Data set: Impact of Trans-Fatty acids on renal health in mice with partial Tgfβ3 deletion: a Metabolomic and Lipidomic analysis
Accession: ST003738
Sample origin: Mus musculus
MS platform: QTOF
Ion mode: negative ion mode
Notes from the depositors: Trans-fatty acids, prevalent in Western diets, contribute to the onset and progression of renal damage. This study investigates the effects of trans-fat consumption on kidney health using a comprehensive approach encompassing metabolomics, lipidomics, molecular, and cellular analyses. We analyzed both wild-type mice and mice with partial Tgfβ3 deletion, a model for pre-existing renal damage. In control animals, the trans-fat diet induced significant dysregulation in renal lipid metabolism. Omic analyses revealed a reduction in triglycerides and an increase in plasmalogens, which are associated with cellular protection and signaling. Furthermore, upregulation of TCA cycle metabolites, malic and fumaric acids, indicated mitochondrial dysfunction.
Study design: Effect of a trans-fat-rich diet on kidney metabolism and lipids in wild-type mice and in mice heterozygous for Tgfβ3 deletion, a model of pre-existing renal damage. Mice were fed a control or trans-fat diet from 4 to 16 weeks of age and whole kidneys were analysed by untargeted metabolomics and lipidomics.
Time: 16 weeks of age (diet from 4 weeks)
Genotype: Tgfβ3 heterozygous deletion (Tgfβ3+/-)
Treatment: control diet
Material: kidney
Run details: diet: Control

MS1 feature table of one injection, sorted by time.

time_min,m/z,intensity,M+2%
0.90,166.995,1.1e3,-
0.90,138.980,1.0e3,-
0.90,596.319,1.0e3,-
0.91,251.096,3.8e3,-
0.91,322.044,3.1e3,-
0.91,262.971,2.3e3,-
0.91,327.136,2.0e3,-
0.91,288.972,1.6e3,-
0.91,92.921,1.5e3,-
0.91,370.089,1.3e3,-
0.91,402.025,1.2e3,-
0.91,180.899,9.9e2,-
0.91,325.054,9.6e2,-
0.93,136.910,2.5e3,-
0.93,292.983,1.2e3,-
0.93,331.098,1.2e3,-
0.93,209.155,1.2e3,-
0.93,303.946,9.4e2,-
0.95,227.072,1.5e3,-
0.95,280.062,1.4e3,-
0.95,153.092,1.3e3,-
0.96,346.170,3.1e3,-
0.96,210.911,1.3e3,-
0.96,188.950,1.1e3,-
0.98,556.269,1.5e3,-
0.98,1047.937,1.3e3,-
0.98,147.902,1.0e3,-
0.98,193.088,1.0e3,-
1.00,165.913,1.9e3,-
1.00,255.105,1.8e3,-
1.00,351.218,1.4e3,-
1.00,255.908,1.3e3,-
1.00,349.202,1.1e3,-
1.01,431.266,1.6e3,-
1.01,269.131,1.2e3,-
1.03,558.120,4.1e3,-
1.03,459.203,3.3e3,-
1.03,267.113,3.0e3,-
1.03,323.030,1.3e3,-
1.03,449.176,1.3e3,-
